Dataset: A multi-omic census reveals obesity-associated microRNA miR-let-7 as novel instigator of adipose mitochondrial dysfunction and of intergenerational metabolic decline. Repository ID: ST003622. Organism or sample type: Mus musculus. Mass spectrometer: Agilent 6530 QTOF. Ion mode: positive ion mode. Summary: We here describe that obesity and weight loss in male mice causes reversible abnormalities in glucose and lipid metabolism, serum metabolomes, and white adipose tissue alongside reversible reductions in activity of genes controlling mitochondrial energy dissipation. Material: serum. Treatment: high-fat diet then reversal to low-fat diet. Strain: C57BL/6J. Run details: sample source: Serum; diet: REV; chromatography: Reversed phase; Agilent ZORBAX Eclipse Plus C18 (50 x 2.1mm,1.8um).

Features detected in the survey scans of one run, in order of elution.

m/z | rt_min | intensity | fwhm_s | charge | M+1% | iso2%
355.284 | 7.95 | 9.2e2 | 5 | - | - | -
229.273 | 7.95 | 7.5e2 | 19 | - | - | -
561.396 | 7.95 | 1.2e3 | 2 | - | - | -
834.450 | 7.95 | 8.4e2 | 10 | 1 | 48 | 93
271.155 | 7.95 | 8.2e2 | 4 | - | - | -
128.153 | 7.95 | 7.7e2 | 2 | - | - | -
556.442 | 7.96 | 4.1e3 | 3 | 1 | 26 | -
256.300 | 7.96 | 4.0e3 | 32 | 1 | 24 | -
678.480 | 7.96 | 8.7e2 | 7 | - | - | -
352.341 | 7.96 | 8.2e2 | 4 | - | - | -
284.331 | 7.96 | 6.7e2 | 7 | - | - | -
533.341 | 7.96 | 7.7e2 | 2 | - | - | -
427.249 | 7.97 | 2.0e3 | 4 | - | - | -
417.294 | 7.97 | 1.2e3 | 4 | - | - | -
517.372 | 7.97 | 1.1e3 | 4 | - | - | -
405.280 | 7.97 | 1.1e3 | 2 | - | - | -
790.427 | 7.97 | 8.4e2 | 9 | - | - | -
501.166 | 7.98 | 1.0e3 | 16 | - | - | -
473.342 | 7.98 | 1.9e3 | 3 | - | - | -
427.255 | 7.98 | 1.5e3 | 3 | - | - | -
489.316 | 7.98 | 8.5e2 | 3 | - | - | -
297.243 | 7.99 | 7.3e2 | 3 | - | - | -
429.318 | 7.99 | 3.7e3 | 2 | 1 | 27 | -
357.240 | 7.99 | 2.8e3 | 2 | 1 | 24 | -
401.265 | 7.99 | 2.3e3 | 2 | - | - | -
320.286 | 7.99 | 2.2e3 | 2 | - | - | -
445.295 | 7.99 | 1.2e3 | 3 | - | - | -
663.453 | 8.00 | 1.8e3 | 12 | - | - | -
407.336 | 8.00 | 9.7e2 | 2 | - | - | -
422.323 | 8.00 | 2.8e3 | 12 | - | - | -
391.283 | 8.00 | 1.4e3 | 7 | - | - | -
195.123 | 8.00 | 1.2e3 | 5 | - | - | -
766.527 | 8.00 | 1.1e3 | 8 | - | - | -
448.352 | 8.00 | 8.3e2 | 3 | - | - | -
103.955 | 8.01 | 1.1e3 | 2 | - | - | -
894.484 | 8.01 | 8.0e2 | 6 | 1 | 60 | -
57.071 | 8.01 | 1.8e3 | 7 | - | - | -
130.159 | 8.01 | 1.8e3 | 2 | - | - | -
114.067 | 8.01 | 1.8e3 | 5 | - | - | -
350.326 | 8.01 | 1.5e3 | 7 | - | - | -
607.263 | 8.01 | 1.0e3 | 2 | - | - | -
121.173 | 8.01 | 8.7e2 | 5 | - | - | -
501.161 | 8.01 | 8.7e2 | 2 | - | - | -
85.102 | 8.02 | 4.1e3 | 9 | - | - | -
447.346 | 8.02 | 2.4e3 | 18 | 1 | 39 | -
158.154 | 8.02 | 2.3e3 | 2 | - | - | -
417.299 | 8.02 | 1.6e3 | 10 | - | - | -
294.179 | 8.02 | 1.3e3 | 9 | - | - | -
664.455 | 8.02 | 1.1e3 | 7 | - | - | -
394.350 | 8.02 | 1.0e3 | 4 | - | - | -
352.338 | 8.02 | 9.0e2 | 15 | - | - | -
678.474 | 8.02 | 9.0e2 | 6 | - | - | -
239.152 | 8.02 | 8.2e2 | 6 | - | - | -
659.484 | 8.02 | 7.0e2 | 10 | 2 | 62 | -
723.503 | 8.02 | 6.8e2 | 12 | - | - | -
722.510 | 8.03 | 1.1e3 | 3 | - | - | -
615.462 | 8.03 | 1.0e3 | 7 | 2 | 51 | -
637.470 | 8.03 | 1.0e3 | 8 | - | - | -
496.340 | 8.03 | 9.1e2 | 4 | 1 | 39 | -
368.426 | 8.03 | 6.9e2 | 7 | - | - | -
522.353 | 8.03 | 6.9e2 | 3 | - | - | -
480.237 | 8.03 | 1.6e3 | 13 | - | - | -
405.292 | 8.03 | 1.4e3 | 6 | - | - | -
385.291 | 8.04 | 1.5e3 | 5 | - | - | -
438.377 | 8.04 | 7.9e2 | 8 | - | - | -
263.077 | 8.04 | 7.9e2 | 8 | - | - | -
435.330 | 8.04 | 6.7e2 | 8 | - | - | -
121.169 | 8.05 | 9.4e2 | 9 | - | - | -
399.307 | 8.05 | 7.8e2 | 6 | - | - | -
217.104 | 8.06 | 1.7e3 | 3 | - | - | -
271.154 | 8.08 | 6.9e2 | 7 | - | - | -
122.054 | 8.09 | 2.8e3 | 45 | - | - | -
355.283 | 8.09 | 1.2e3 | 5 | - | - | -
941.706 | 8.09 | 7.0e2 | 18 | - | - | -
309.129 | 8.10 | 7.7e2 | 3 | - | - | -
456.304 | 8.10 | 6.6e2 | 3 | - | - | -
107.969 | 8.11 | 8.9e2 | 2 | - | - | -
216.923 | 8.11 | 7.5e2 | 5 | - | - | -
273.168 | 8.11 | 7.7e2 | 11 | - | - | -
263.082 | 8.12 | 8.3e2 | 3 | - | - | -
664.455 | 8.12 | 7.2e2 | 7 | - | - | -
943.990 | 8.12 | 2.5e3 | 24 | - | - | -
217.106 | 8.12 | 1.4e3 | 7 | - | - | -
429.312 | 8.12 | 9.8e2 | 5 | - | - | -
227.123 | 8.14 | 2.2e3 | 3 | - | - | -
135.002 | 8.14 | 1.0e3 | 5 | - | - | -
341.266 | 8.14 | 7.8e2 | 6 | - | - | -
678.470 | 8.14 | 6.9e2 | 3 | - | - | -
906.830 | 8.15 | 1.1e3 | 3 | - | - | -
498.902 | 8.16 | 2.4e3 | 5 | - | - | -
457.292 | 8.16 | 1.1e3 | 2 | - | - | -
770.851 | 8.16 | 1.6e3 | 4 | - | - | -
263.078 | 8.16 | 8.4e2 | 7 | - | - | -
556.863 | 8.16 | 6.8e2 | 6 | - | - | -
566.889 | 8.17 | 2.3e3 | 5 | - | - | -
485.190 | 8.17 | 1.7e3 | 17 | - | - | -
838.840 | 8.17 | 1.2e3 | 4 | - | - | -
974.810 | 8.17 | 1.1e3 | 3 | - | - | -
1042.801 | 8.17 | 8.8e2 | 4 | - | - | -
430.914 | 8.17 | 3.1e3 | 6 | - | - | -
634.877 | 8.17 | 1.9e3 | 5 | - | - | -
509.285 | 8.17 | 1.1e3 | 5 | - | - | -
420.884 | 8.17 | 7.6e2 | 3 | - | - | -
983.718 | 8.17 | 6.8e2 | 3 | 1 | 71 | -
899.442 | 8.18 | 2.5e3 | 5 | 1 | 44 | 46
702.865 | 8.18 | 1.7e3 | 6 | - | - | -
997.704 | 8.18 | 1.1e3 | 2 | 1 | 59 | 33
941.709 | 8.18 | 9.8e2 | 3 | 1 | 50 | -
294.940 | 8.19 | 1.8e3 | 6 | - | - | -
427.254 | 8.19 | 1.5e3 | 5 | - | - | -
311.930 | 8.19 | 1.4e3 | 3 | - | - | -
515.898 | 8.19 | 1.3e3 | 1 | - | - | -
379.922 | 8.19 | 1.1e3 | 2 | - | - | -
663.462 | 8.19 | 1.0e3 | 6 | - | - | -
727.464 | 8.19 | 7.2e2 | 2 | - | - | -
619.434 | 8.20 | 8.9e2 | 3 | - | - | -
328.919 | 8.20 | 1.4e3 | 2 | - | - | -
305.158 | 8.20 | 9.1e2 | 4 | - | - | -
260.933 | 8.21 | 3.0e3 | 2 | - | - | -
227.126 | 8.21 | 3.0e3 | 10 | 1 | 15 | -
175.955 | 8.21 | 2.3e3 | 3 | - | - | -
355.281 | 8.21 | 1.6e3 | 13 | - | - | -
685.433 | 8.21 | 1.3e3 | 13 | - | - | -
331.098 | 8.21 | 9.9e2 | 1 | - | - | -
345.907 | 8.21 | 2.2e3 | 1 | - | - | -
181.948 | 8.21 | 2.0e3 | 2 | - | - | -
247.885 | 8.21 | 1.6e3 | 2 | - | - | -
455.308 | 8.21 | 1.6e3 | 11 | - | - | -
771.482 | 8.21 | 8.1e2 | 6 | - | - | -
250.907 | 8.21 | 7.2e2 | 2 | - | - | -
439.818 | 8.22 | 1.3e3 | 1 | - | - | -
575.408 | 8.22 | 1.3e3 | 3 | - | - | -
576.401 | 8.22 | 9.2e2 | 4 | - | - | -
162.907 | 8.22 | 3.8e3 | 2 | - | - | -
575.413 | 8.22 | 1.1e3 | 4 | - | - | -
683.434 | 8.22 | 6.8e2 | 5 | - | - | -
443.311 | 8.23 | 3.1e3 | 7 | - | - | -
261.130 | 8.23 | 2.6e3 | 4 | - | - | -
233.913 | 8.23 | 1.5e3 | 1 | - | - | -
165.927 | 8.23 | 1.5e3 | 2 | - | - | -
487.353 | 8.23 | 1.2e3 | 3 | - | - | -
82.946 | 8.24 | 2.9e3 | 2 | - | - | -
206.895 | 8.24 | 1.8e3 | 1 | - | - | -
531.385 | 8.24 | 1.4e3 | 2 | 1 | 30 | -
173.078 | 8.24 | 1.0e3 | 3 | - | - | -
218.920 | 8.24 | 2.5e3 | 1 | - | - | -
399.307 | 8.24 | 2.4e3 | 3 | 1 | 19 | -
901.424 | 8.24 | 1.7e3 | 2 | - | - | -
135.003 | 8.24 | 1.5e3 | 2 | - | - | -
447.102 | 8.25 | 2.6e3 | 2 | - | - | -
420.885 | 8.25 | 2.4e3 | 1 | - | - | -
352.898 | 8.25 | 2.0e3 | 1 | - | - | -
488.874 | 8.25 | 1.8e3 | 1 | - | - | -
284.910 | 8.25 | 1.4e3 | 1 | - | - | -
104.107 | 8.25 | 2.5e3 | 3 | - | - | -
411.122 | 8.25 | 1.9e3 | 2 | - | - | -
624.847 | 8.25 | 1.4e3 | 2 | - | - | -
828.812 | 8.25 | 1.1e3 | 2 | - | - | -
479.109 | 8.25 | 9.9e2 | 2 | - | - | -
964.781 | 8.25 | 9.4e2 | 2 | - | - | -
194.119 | 8.26 | 1.3e3 | 2 | - | - | -
615.082 | 8.26 | 8.6e2 | 1 | - | - | -
132.003 | 8.26 | 6.9e2 | 3 | - | - | -
907.827 | 8.27 | 8.4e2 | 2 | - | - | -
940.816 | 8.27 | 7.8e2 | 3 | - | - | -
1008.812 | 8.27 | 8.3e2 | 3 | - | - | -
216.926 | 8.27 | 7.8e2 | 2 | - | - | -
423.145 | 8.28 | 6.8e2 | 2 | - | - | -
215.126 | 8.28 | 3.1e3 | 3 | 1 | 15 | -
242.926 | 8.28 | 2.9e3 | 5 | - | - | -
355.154 | 8.28 | 1.3e3 | 3 | - | - | -
582.863 | 8.28 | 1.2e3 | 7 | - | - | -
194.121 | 8.28 | 9.9e2 | 3 | - | - | -
718.836 | 8.28 | 8.7e2 | 8 | - | - | -
378.900 | 8.29 | 1.5e3 | 8 | - | - | -
901.040 | 8.29 | 1.3e3 | 3 | - | - | -
854.812 | 8.29 | 1.0e3 | 5 | - | - | -
990.790 | 8.29 | 8.1e2 | 2 | - | - | -
629.096 | 8.30 | 2.5e3 | 4 | 1 | 25 | -
697.084 | 8.30 | 2.1e3 | 3 | 1 | 28 | -
562.105 | 8.30 | 1.1e3 | 2 | - | - | -
786.826 | 8.30 | 9.1e2 | 9 | - | - | -
698.083 | 8.30 | 6.8e2 | 2 | - | - | -
561.111 | 8.30 | 3.0e3 | 3 | - | - | -
833.054 | 8.30 | 1.2e3 | 5 | - | - | -
901.050 | 8.30 | 1.2e3 | 4 | - | - | -
1037.017 | 8.30 | 9.3e2 | 4 | - | - | -
446.890 | 8.31 | 1.7e3 | 6 | - | - | -
765.075 | 8.31 | 1.4e3 | 4 | 1 | 43 | -
650.851 | 8.31 | 1.3e3 | 6 | - | - | -
922.798 | 8.31 | 1.0e3 | 8 | - | - | -
969.034 | 8.31 | 8.6e2 | 4 | 1 | 47 | -
691.305 | 8.31 | 8.3e2 | 3 | - | - | -
399.182 | 8.32 | 2.3e3 | 2 | - | - | -
526.428 | 8.32 | 7.2e2 | 2 | - | - | -
339.158 | 8.32 | 1.8e3 | 2 | - | - | -
273.166 | 8.32 | 1.5e3 | 4 | - | - | -
514.875 | 8.32 | 1.3e3 | 8 | - | - | -
114.068 | 8.32 | 8.7e2 | 3 | - | - | -
273.171 | 8.33 | 1.7e3 | 3 | - | - | -
